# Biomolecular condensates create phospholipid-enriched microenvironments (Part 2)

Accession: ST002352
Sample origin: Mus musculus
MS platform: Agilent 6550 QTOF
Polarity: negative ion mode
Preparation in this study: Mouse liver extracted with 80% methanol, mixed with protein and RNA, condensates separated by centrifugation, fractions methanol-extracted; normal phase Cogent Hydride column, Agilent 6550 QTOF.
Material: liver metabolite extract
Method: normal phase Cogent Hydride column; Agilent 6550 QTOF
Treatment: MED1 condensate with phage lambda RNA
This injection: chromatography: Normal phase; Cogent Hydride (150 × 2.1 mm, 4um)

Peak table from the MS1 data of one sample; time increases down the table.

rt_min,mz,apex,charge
2.69,132.997,1.7e4,-
2.69,274.996,1.6e4,-
2.73,481.020,1.4e4,-
2.75,132.924,4.5e4,-
2.75,165.040,2.6e4,-
2.75,352.009,1.4e4,-
2.75,499.011,1.4e4,-
2.76,234.995,2.9e4,-
2.76,113.025,2.3e4,-
2.78,481.131,2.1e4,-
2.78,126.905,1.7e4,-
2.78,302.011,1.4e4,-
2.78,419.007,1.4e4,-
2.79,333.031,2.3e4,-
2.79,167.020,1.9e4,-
2.79,280.992,1.7e4,-
2.81,238.019,2.4e4,-
2.81,268.996,1.7e4,-
2.81,371.001,1.4e4,-
2.81,363.003,1.3e4,-
2.83,272.957,1.7e4,-
2.83,331.033,1.4e4,-
2.84,189.058,4.2e4,-
2.84,176.999,3.1e4,-
2.84,358.039,2.0e4,-
2.84,489.120,1.5e4,-
2.84,236.003,1.4e4,-
2.86,71.014,3.0e4,-
2.86,437.014,2.6e4,-
2.86,188.000,1.8e4,-
2.86,660.040,1.4e4,-
2.86,658.053,1.3e4,-
2.86,675.034,1.3e4,-
2.88,264.999,1.4e4,-
2.88,475.101,1.4e4,-
2.88,323.003,1.3e4,-
2.89,487.014,1.3e4,-
2.91,320.994,1.7e4,-
2.91,531.014,1.3e4,-
2.93,127.002,2.2e4,-
2.93,280.993,1.7e4,-
2.93,467.008,1.6e4,-
2.94,356.988,2.3e4,-
2.94,125.001,1.9e4,-
2.96,290.012,2.8e4,-
2.96,243.063,2.1e4,-
2.96,44.997,1.8e4,-
2.96,208.935,1.7e4,-
2.98,262.992,2.7e4,-
2.98,317.046,2.1e4,-
2.98,238.985,2.1e4,-
2.98,523.009,1.5e4,-
2.98,449.012,1.5e4,-
2.99,357.097,2.1e4,-
2.99,278.005,1.7e4,-
3.01,186.046,3.0e4,-
3.01,334.062,2.3e4,-
3.03,331.013,1.9e4,-
3.03,136.892,1.8e4,-
3.03,202.999,1.7e4,-
3.04,387.026,2.7e4,-
3.06,185.010,3.4e4,-
3.06,115.944,2.6e4,-
3.06,271.985,2.3e4,-
3.08,290.019,3.8e4,-
3.08,287.992,3.2e4,-
3.08,269.983,3.2e4,-
3.08,260.023,2.9e4,-
3.08,255.000,1.7e4,-
3.11,192.912,1.9e4,-
3.12,334.051,2.1e4,-
3.12,119.035,2.0e4,-
3.12,622.133,1.7e4,-
3.16,468.994,2.8e4,-
3.16,196.905,2.6e4,-
3.19,149.046,3.7e4,-
3.19,290.010,3.3e4,-
3.19,289.274,2.7e4,-
3.26,369.007,2.5e4,-
3.26,199.038,2.1e4,-
3.27,301.006,4.0e4,-
3.29,223.026,2.9e4,-
3.29,137.035,2.4e4,-
3.32,333.037,4.5e4,-
3.32,290.018,3.9e4,-
3.32,289.280,3.0e4,-
3.39,142.996,2.1e4,-
3.41,317.005,2.1e4,-
3.44,311.902,3.1e4,-
3.46,80.965,3.8e4,-
3.46,193.036,3.0e4,-
3.46,312.901,2.8e4,-
3.46,146.042,2.6e4,-
3.47,215.068,2.0e4,-
3.50,337.078,3.4e4,-
3.50,158.106,2.8e4,-
3.52,278.019,2.2e4,-
3.59,283.264,2.8e4,-
3.59,88.004,2.1e4,-
3.60,343.082,3.8e4,-
